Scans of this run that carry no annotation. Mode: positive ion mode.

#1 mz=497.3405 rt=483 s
497.3447	100
311.2959	62
494.5692	33
495.5689	12
109.1009	8
137.1306	7
231.0883	7
328.1211	6
317.3273	6
110.8524	5
313.3102	5
99.1149	5
85.0993	5
98.9855	5
229.1400	4
268.0792	4
375.3178	4
116.0721	4
217.0970	4
155.0073	3
494.3883	3
309.7548	3

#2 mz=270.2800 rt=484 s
270.2770	100
93.0692	10
189.1138	7
168.1686	7
151.1477	7
267.2794	4
252.2695	4

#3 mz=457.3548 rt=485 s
311.2939	100
457.3486	71
312.2960	33
109.1013	14
455.4040	11
455.3591	10
348.7521	8
375.2506	8
155.1782	7
305.2173	7
133.1000	7
137.1302	7
210.1037	7
380.3302	6
454.4246	6
401.2945	6
130.0783	6
298.2581	6
307.2566	6
149.1289	6
283.2725	5
284.2932	5

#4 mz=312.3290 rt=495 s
312.3261	100
310.3130	5
187.1542	5
310.7740	4
302.8902	4
109.1020	3
151.1138	3
227.2064	3
117.0662	3
269.1830	3
201.1713	2
257.2301	2
275.8910	2
147.9786	2
263.8392	2
268.9110	2
269.2979	2
230.8683	2
85.1024	2
295.1249	2

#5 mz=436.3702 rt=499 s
98.9845	100
121.1070	4
85.1006	3
152.0675	3
164.9827	3
219.1209	3
312.2513	3
121.0637	3
99.1216	3
434.3688	3
122.9439	3
199.1638	3
357.2516	3
268.1628	3
289.1800	3
202.9341	3
267.7074	3
188.1109	2
259.2313	2
163.0968	2
273.9904	2
291.2640	2

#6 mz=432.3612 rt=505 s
191.1072	100
432.3635	54
164.0821	47
192.1100	25
98.9842	23
189.0905	21
152.0828	16
151.0759	10
135.0800	9
190.0932	8
175.0779	5
150.0679	5
193.1115	4
414.3525	4
164.0575	4
121.0656	4
193.0856	4
311.2944	4
177.0967	3
203.1057	3
176.0771	3
153.0849	3

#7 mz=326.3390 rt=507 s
284.2972	100
285.2977	25
145.1033	7
282.3220	7
213.1800	6
256.2586	6
256.8715	5
144.0823	4
217.9761	4
284.2430	4
324.2920	4

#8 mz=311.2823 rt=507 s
261.8997	100
111.1132	85
262.9188	82
230.8781	74
167.8236	68
201.0872	62

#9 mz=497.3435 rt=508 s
494.5685	100
497.3432	91
98.9845	51
495.5679	27
155.0107	16
495.3771	16
109.1038	12
187.1606	10
357.3644	10
311.3002	10
121.1018	9
418.2074	9
206.9287	9
139.1463	8
83.0830	8
215.1567	8
449.3719	8
119.0885	8
136.1183	8
283.2596	8
495.4711	7
198.1624	7

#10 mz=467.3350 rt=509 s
467.3328	100
123.1181	5
227.2071	4
291.1456	3
139.0761	3
465.3470	3
81.0660	3
192.1771	3
149.1315	3
85.1039	2
448.4888	2
200.1754	2
150.1376	2
393.3350	2
398.7842	2
424.4624	2
427.8279	2
464.4250	2
255.2218	2
339.3283	2
179.1747	2
203.1789	2

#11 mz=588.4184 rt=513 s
585.4324	100
227.2002	80
586.4392	40
228.2024	15
133.0878	12
115.1095	9
311.2926	9
199.1664	9
588.4189	8
255.2355	7
312.2930	6
89.0597	5
175.1304	5
303.1751	5
291.2209	5
309.1861	5
345.3503	5
304.1896	4
215.1240	4
219.2067	4
135.1180	4
134.0887	4

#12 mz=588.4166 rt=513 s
227.2003	100
228.2041	15
585.4442	10
133.0863	10
311.2927	9
585.4138	9
117.0875	8
585.9134	7
199.1695	6
586.4353	6
312.2972	5
115.1125	4
99.0799	4
255.2317	4
346.3555	4
87.0447	3
345.3600	3
95.0849	3
572.4767	3
345.3382	3
558.0217	3
123.1158	3

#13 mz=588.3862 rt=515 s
227.2003	100
588.3879	99
585.9102	21
228.2065	21
117.0911	19
311.2939	16
173.1570	10
586.4067	10
199.1715	9
309.2810	8
175.1353	8
255.2403	7
95.0861	7
199.1351	7
115.1128	7
283.2626	6
135.1030	6
133.0842	6
525.4122	6
233.1773	5
405.4118	4
573.4810	4

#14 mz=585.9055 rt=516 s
227.2022	100
585.9108	24
117.0926	24
228.1992	13
583.4278	13
115.1108	12
309.2809	11
199.1703	9
583.3917	9
86.0587	8
199.1355	8
173.1535	7
465.4013	7
283.2637	7
255.2369	7
345.3517	7
442.3139	7
558.0237	6
175.1327	6
273.1722	6
81.0302	6
101.0950	6

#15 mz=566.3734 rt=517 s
227.2007	100
566.3724	90
228.2059	18
311.2956	15
282.2787	9
283.2650	9
177.1100	6
309.2785	6
199.1722	6
563.8923	5
117.0552	5
255.2349	5
117.0907	5
233.1689	5
109.1014	4
199.1363	4
312.2895	4
564.3914	4
227.8736	4
121.0995	3
133.0880	3
228.1792	3

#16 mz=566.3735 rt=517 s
566.3722	100
227.2008	47
311.2967	15
563.8961	12
283.2649	9
228.2011	9
282.2827	6
564.3938	5
117.0531	5
547.3299	5
310.3113	4
301.2047	4
256.2336	4
81.0678	4
550.5275	4
312.3027	4
269.1669	4
301.7059	3
281.2873	3
564.4407	3
221.1425	3
87.0465	3

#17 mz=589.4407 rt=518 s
117.0911	100
115.1124	49
175.1323	49
587.4140	48
173.1548	44
311.2990	25
233.1778	23
227.2013	23
115.0728	21
310.3119	20
87.0445	14
291.2272	13
174.1522	12
154.1116	12
309.2738	11
231.1938	11
407.3013	11
339.3193	10
171.1399	10
166.1293	9
349.2560	9
589.4329	8

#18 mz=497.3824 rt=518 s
497.3829	100
494.5596	14
495.5696	9
317.3232	3
290.2156	3
209.1282	3
312.2989	2
79.0526	2
439.3861	2
85.0646	2
209.2441	2
99.0819	2
146.1500	2
476.9521	2
171.0800	2
475.5047	2
81.0706	2
118.0900	1
171.1409	1
195.1324	1
427.3435	1
256.0543	1

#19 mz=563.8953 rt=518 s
227.1994	100
563.8964	27
283.2639	26
311.2937	21
561.3220	19
228.2025	18
282.2765	17
117.0923	15
310.3159	14
301.2019	11
199.1669	9
87.0442	9
255.2290	8
561.4598	8
274.1933	8
115.0741	8
175.1329	8
560.3768	6
464.3377	6
560.4881	6
156.1528	5
383.2573	5

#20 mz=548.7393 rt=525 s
227.1980	100
199.1700	95
117.0897	77
175.1338	76
311.2937	40
233.1776	23
200.1703	21
146.1116	20
297.2794	19
546.3912	13
137.1057	13
99.0813	11
546.6010	10
171.1523	10
285.2674	9
115.1111	9
243.9426	8
119.0960	8
204.1520	8
117.0513	7
160.0637	7
169.1057	7

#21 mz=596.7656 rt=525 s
117.0895	100
310.3080	77
86.0579	73
311.2968	57
233.1747	51
87.0444	48
117.0536	43
186.1017	37
228.2055	30
175.1335	30
221.1351	24
145.0999	22
342.9153	22
576.4500	22
118.0892	21
99.0778	21
227.1951	21
101.0950	20
108.0890	20
115.0777	20
225.1431	20
594.4968	20

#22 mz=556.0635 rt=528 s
553.4078	100
554.4117	44
117.0913	7
357.2727	7
215.1448	6
175.1339	5
227.2054	3
185.1117	3
215.1858	3
233.1804	2
553.6501	2
302.2257	2
374.3805	2

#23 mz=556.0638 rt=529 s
553.4073	100
117.0919	77
554.4122	48
186.1237	43
175.1330	37
227.1990	27
291.2119	21
233.1734	17
215.1445	17
124.0873	15
357.2797	12
311.2989	11
204.1552	11
427.2969	10
228.2058	10
177.1262	9
171.1354	9
250.2196	9
151.1480	8
383.2834	8
81.0342	8
99.0811	8

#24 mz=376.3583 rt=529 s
376.3539	100
227.2020	14
306.2810	12
199.0972	5
237.1684	5
178.1318	5
149.1079	4
86.0963	4
359.3272	4
228.2009	3
126.1263	3
147.1061	3

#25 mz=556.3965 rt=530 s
117.0911	100
186.1272	66
553.4049	64
233.1747	62
175.1306	57
227.1988	46
81.0319	29
215.1464	25
487.3241	22
133.0891	20
429.2765	20
447.3620	20
554.4219	20
244.1657	20
157.1215	20
166.1343	18
99.0819	17
291.2186	16
81.0690	16
185.1155	14
197.1448	14
176.1365	13

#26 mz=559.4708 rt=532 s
559.4673	100
175.1342	56
124.0861	44
186.1260	38
117.0922	36
557.4508	34
81.0344	33
146.1141	20
311.2967	20
95.0853	17
135.1159	17
233.1755	17
87.0395	16
541.4573	16
312.2993	15
363.3319	15
177.1482	14
137.1041	14
321.1770	13
360.7280	12
242.2865	12
539.4229	12

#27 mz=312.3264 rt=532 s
312.3234	100
169.1208	8
214.8821	6
194.9930	6
298.9090	6
277.2234	5
129.0910	4
270.2815	3
109.0955	3

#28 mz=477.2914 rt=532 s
98.9839	100
435.3598	20
267.1680	12
268.1792	7
116.9951	7
365.1736	6
309.1016	5
85.1017	4
436.3626	3
437.3727	3
99.0244	2
177.0902	2

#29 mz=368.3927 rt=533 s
368.3903	100
97.1015	11
144.1357	9
147.1222	9
294.1329	9
219.2119	7
226.1524	7
349.3126	6
350.3196	6
222.1369	5
366.8718	5
294.1725	4
119.0796	4

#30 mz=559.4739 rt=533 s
559.4747	100
557.4526	32
108.0859	22
117.0889	21
175.1288	17
339.3268	15
309.2763	15
143.1078	13
263.2372	13
557.3609	12
171.1211	11
557.4009	11
161.1326	11
357.2805	11
287.2399	10
147.1138	9
221.1662	9
486.4247	9
124.0880	8
100.0818	7
253.0306	7
556.5379	7

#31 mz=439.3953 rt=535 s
98.9840	100
100.9868	19
107.0835	13
439.3959	11
135.1190	11
421.3902	9
93.0740	7
437.3780	6
119.0841	5
139.1538	5
259.7916	5
122.1053	5
149.1336	5
298.2643	5
437.2370	5
89.0586	5
164.1500	5
219.1633	5
356.3152	5
176.1470	5
437.2856	5
109.1004	5

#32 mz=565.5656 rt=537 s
282.2785	100
565.5699	80
310.3088	77
117.0908	50
311.3141	27
175.1347	21
299.3118	16
327.3322	12
309.3395	11
281.2899	10
227.2028	9
204.1539	8
199.1702	8
291.2166	7
83.0868	7
166.9257	7
328.3405	7
283.2802	6
79.0651	6
176.1378	6
233.1741	5
563.3318	5

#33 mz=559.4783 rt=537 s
557.4501	100
124.0863	94
187.1503	94
163.1166	90
417.3583	86
311.2836	82
137.1083	80
87.0460	76
161.1283	76
309.2443	76
489.3884	76
371.3346	71
557.5322	65
131.0844	63
357.3182	63
502.4195	63
557.3491	63
405.3660	61
542.4601	61
279.2401	57
406.3382	57
175.1352	55

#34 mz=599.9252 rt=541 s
255.2354	100
227.2015	54
311.2988	37
597.4481	33
228.2125	28
145.0876	22
294.2479	22
599.9282	22
367.3564	20
515.3156	20
131.1001	18
219.2119	17
542.8533	17
153.0924	17
121.1039	16
206.1432	16
261.1625	16
481.2769	15
280.2205	15
180.9983	14
243.1831	14
133.0844	14

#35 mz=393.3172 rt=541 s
393.3138	100
268.1805	39
269.1862	17
253.1602	15
89.0580	12
391.2005	11
134.0957	11
149.0278	10
391.3500	9
128.9403	7
270.2039	7
181.1143	6
348.2646	6
299.0666	6
226.1693	6
331.2419	6
83.0840	5
212.1196	5
268.1372	5
215.0621	5
227.1393	5
241.1506	5

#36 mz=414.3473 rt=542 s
414.3497	100
151.0746	79
150.0683	17
122.0721	15
152.0792	11
191.1111	10
177.0889	10
97.0994	10
153.0813	9
412.3683	7
111.1139	6
395.3810	6
175.0767	6
206.1330	6
233.2287	5
131.0841	4
137.0604	4
83.0881	4
158.1070	4
164.1138	4
333.7206	4
189.1690	4

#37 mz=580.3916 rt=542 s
580.3902	100
255.2329	36
282.2800	22
117.0935	17
324.2879	16
559.4747	13
186.1277	12
227.1971	11
81.0305	11
296.2555	11
89.0586	11
323.3105	10
561.4902	9
562.4844	9
563.5491	9
215.1426	9
97.1001	8
137.1294	8
183.1749	8
283.2675	8
279.2294	8
272.1805	7

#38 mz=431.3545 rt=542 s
98.9838	100
431.3501	18
116.9963	16
165.0895	6
267.1752	5
167.0718	4
89.0561	4
207.1000	4
283.2591	3
429.3235	3
412.3484	3
194.0838	3
429.2788	3
80.0342	2
98.8830	2
163.0766	2
221.1129	2
158.1035	2
151.0748	2
135.0818	2
175.1496	2

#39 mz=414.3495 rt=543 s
414.3510	100
151.0748	77
150.0683	34
191.1046	27
152.0801	12
206.1270	6
119.0898	5
163.1143	5
412.3553	5
175.1472	4
201.1648	4
149.1010	4
177.0923	3
371.3409	3
95.0866	3
105.0329	3
165.0690	3
394.3970	3
114.0979	2
117.0729	2
212.1229	2
122.0708	2

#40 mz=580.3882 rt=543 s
580.3864	100
255.2316	37
117.0928	11
215.1522	11
233.1786	9
204.1547	9
310.3104	9
323.3056	8
227.1999	8
577.4894	8
174.1223	7
577.9139	7
123.1143	7
280.2653	6
578.4108	6
157.1042	6
578.4956	6
273.1991	6
308.2918	6
577.4148	6
321.2765	6
163.1470	5

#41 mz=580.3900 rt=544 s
580.3886	100
227.2002	25
578.3978	12
324.2899	11
175.1301	10
559.4781	10
117.0957	9
561.4945	9
255.2352	9
309.3249	7
578.4963	7
244.1757	7
283.2591	7
562.4888	6
256.2390	6
310.3132	6
563.5619	6
87.0418	5
560.4655	5
302.2027	5
543.4725	5
156.0998	5

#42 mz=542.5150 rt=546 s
542.5207	100
524.4995	36
284.2968	32
87.0459	24
227.1987	22
270.2780	21
255.2331	20
522.4792	19
540.5535	19
506.5053	17
539.4278	16
540.5258	15
505.4616	14
494.4893	14
525.4947	13
123.1159	12
147.0653	12
292.2010	11
373.0837	11
419.2630	11
169.0555	11
507.4893	11

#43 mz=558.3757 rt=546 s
558.3766	100
87.0445	57
117.0920	42
227.1940	31
137.1330	24
429.3695	23
89.0610	23
255.2286	21
228.2061	20
292.2484	20
335.2994	20
163.1496	19
109.1056	18
98.9756	17
205.1335	17
555.3828	17
124.0823	16
556.4478	16
556.5338	16
85.0999	16
371.1597	16
430.3741	14

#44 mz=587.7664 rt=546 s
175.1331	100
117.0892	85
585.3903	42
108.0861	25
87.0414	22
115.0735	22
232.1177	20
233.1778	20
586.0618	20
177.1149	20
146.1168	19
531.2441	19
558.0059	18
81.0301	17
303.1764	17
247.1912	17
256.2407	17
77.0598	16
133.0879	16
585.4854	16
293.2532	16
474.7244	16

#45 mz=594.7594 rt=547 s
175.1343	100
117.0927	65
311.2919	51
310.3083	42
574.4922	35
186.1252	33
309.3190	29
81.0307	28
233.1738	27
172.1392	17
273.1865	15
215.1456	15
291.2152	14
327.3274	14
328.3403	13
592.3851	12
115.0731	12
244.1618	12
371.2315	12
591.4073	12
312.2997	11
145.0910	10

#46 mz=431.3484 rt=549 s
98.9846	100
431.3477	53
167.0697	26
429.2798	22
116.9953	19
429.3761	15
165.0978	11
151.0821	10
429.3153	9
413.3448	9
135.0804	9
205.1211	7
189.1316	6
428.4409	5
165.0217	5
311.2921	5
161.1362	4
178.0718	4
222.1240	4
176.0847	4
217.1706	4
344.3359	4

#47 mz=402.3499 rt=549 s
402.3481	100
137.0592	51
177.0901	26
138.0665	23
136.0508	9
176.0817	6
123.0421	6
178.0991	5
359.2947	5
386.2988	5
189.0171	4
85.1028	4
150.0741	4
299.0000	4
321.1722	4
400.3636	3
89.0612	3
209.1485	3
253.0538	3
262.1725	3

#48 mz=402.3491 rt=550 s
402.3488	100
177.0911	24
137.0595	22
136.0511	14
138.0677	11
150.0646	4
163.0746	4
178.0964	2
191.1076	2
151.0744	2
400.3185	2
400.2640	2
149.0609	2
139.0703	1
121.0594	1
162.0712	1
192.1063	1
139.1494	1
175.0881	1
290.2261	1
83.0879	1
131.0491	1

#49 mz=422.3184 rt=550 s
422.3162	100
203.1093	8
189.0898	8
121.0991	7
87.0442	6
255.1363	6
95.0825	5
227.1978	5
163.1490	5
218.1162	5
187.1487	5
271.1595	5
239.1940	5
420.3595	4
180.1132	4
217.1195	4
311.2022	4
231.1384	4
379.2658	4
83.0867	4
119.0864	4
191.1401	4

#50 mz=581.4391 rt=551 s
581.4396	100
229.2090	1

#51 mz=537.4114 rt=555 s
537.4156	100
282.2806	41
223.0600	15
283.2757	13
299.3019	12
311.2907	11
255.2410	11
279.2368	11
175.1512	11
281.2957	10
256.2628	9
125.1317	8
298.2271	8
87.0457	7
282.2401	7
535.4746	7
199.1617	7
290.7934	7
293.2196	7
294.2444	7
522.4932	7
535.4274	7

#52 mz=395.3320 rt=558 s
395.3311	100
393.2130	13
107.0862	10
125.1333	9
119.0853	9
263.1520	8
213.8910	8
93.0708	7
145.1012	7
376.1735	6
201.1247	6
227.2061	5
87.0435	4
276.0048	4

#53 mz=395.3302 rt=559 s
395.3303	100
228.1149	13
284.2960	13
89.0606	12
81.0702	11
393.2213	11
159.0801	10
160.1236	10
297.2634	10
165.1649	9
201.2021	9
129.0742	8
377.3281	7
115.0743	7
145.1321	7
271.2094	7
151.1482	6
199.1677	6
368.3379	6

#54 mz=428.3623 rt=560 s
165.0922	100
205.1200	13
149.0987	12
137.0590	10
163.0748	10
85.1010	9
219.1360	9
166.0951	9
177.0928	9
175.1189	8
275.2010	8
191.1386	7
146.9730	6
167.1421	6
151.0747	6
176.1147	6
177.1304	6
255.2170	6
97.1057	5
165.0661	5
131.0504	5
161.0629	5

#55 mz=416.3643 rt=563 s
416.3624	100
151.0750	96
152.0817	20
150.0684	18
177.0902	9
191.1105	8
414.3698	7
163.0720	6
122.0732	6
163.1087	4
354.1844	3
192.1095	3
135.0773	3
257.1887	3
414.3008	3
377.2241	3
205.1186	3
123.0832	3
413.3868	3
121.0532	3
339.2685	3
138.0717	3

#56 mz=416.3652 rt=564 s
416.3649	100
151.0756	81
191.1047	11
152.0803	11
150.0688	10
177.0901	6
123.0810	6
205.1211	5
137.0611	3
165.0874	3
164.0844	2
119.0853	2
145.1006	2
163.0738	2
414.3094	2
121.0681	2
138.0643	2

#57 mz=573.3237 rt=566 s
151.0760	100
571.4180	63
283.2619	22
250.9952	18
561.3184	16
89.0593	15
205.1238	15
179.1815	14
415.3561	14
177.0865	14
227.2038	14
570.4764	14
555.5238	13
152.0768	13
86.1038	12
417.3585	12
543.3147	11
149.1036	11
371.2272	11
540.8226	11
189.1067	10
237.1500	10

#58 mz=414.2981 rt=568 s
151.0757	100
191.1049	25
414.3027	13
150.0660	9
205.1239	9
123.0783	6
133.1038	6
219.1420	6
152.0813	5
177.0880	5
173.0980	5
164.0834	4
135.0773	4
163.0731	4
215.1802	4
177.1313	3
122.0735	3
158.0820	3
147.0496	2
149.1316	2
176.0833	2
198.1171	2

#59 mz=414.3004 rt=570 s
414.2969	100
151.0761	58
339.2646	24
191.1086	20
215.1747	18
187.1498	17
133.0992	15
395.3678	10
412.3640	9
217.1987	9
131.0656	9
321.2714	9
340.2582	9
201.1636	8
297.2200	8
138.0692	8
145.1003	7
163.0757	7
131.0862	7
238.1358	7
175.1477	7
192.1388	7

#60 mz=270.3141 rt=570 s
270.3145	100
161.1327	5
227.2560	5

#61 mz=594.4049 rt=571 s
594.4034	100
310.3077	47
591.3693	45
255.2294	42
311.3067	36
591.9109	31
111.1188	29
313.2737	28
355.0651	27
283.2655	26
592.4280	25
147.1158	24
139.0719	20
339.2829	20
505.2374	19
114.9400	18
219.2073	18
592.3631	18
196.9233	18
221.2272	18
327.3354	17
331.2513	17

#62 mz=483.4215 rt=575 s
481.5198	100
480.5159	90
135.1192	9
481.2656	9
284.3018	6
242.2806	6
247.2443	5
149.1324	4
265.2476	4
119.0869	4
283.2606	4
475.8060	4
265.0697	4
163.1126	4
284.2706	4
436.3957	4
379.3969	4
85.0997	4
81.0720	3
142.0783	3
193.1275	3
227.9551	3

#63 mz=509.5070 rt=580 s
282.2803	100
254.2471	91
509.5040	77
283.2825	40
255.2511	30
226.2198	22
299.3075	22
271.2740	18
253.2652	14
281.2957	13
507.4377	8
420.3640	8
311.1586	7
282.1556	7
161.1146	6
310.2877	6
507.4032	6
230.0816	6
311.2786	6
449.2921	6
283.9855	5
316.0435	5

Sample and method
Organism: Homo sapiens
MS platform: maXis
Study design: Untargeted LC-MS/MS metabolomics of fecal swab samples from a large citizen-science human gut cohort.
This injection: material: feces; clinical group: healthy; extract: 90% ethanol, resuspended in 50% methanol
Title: AmericanGut3K dataset
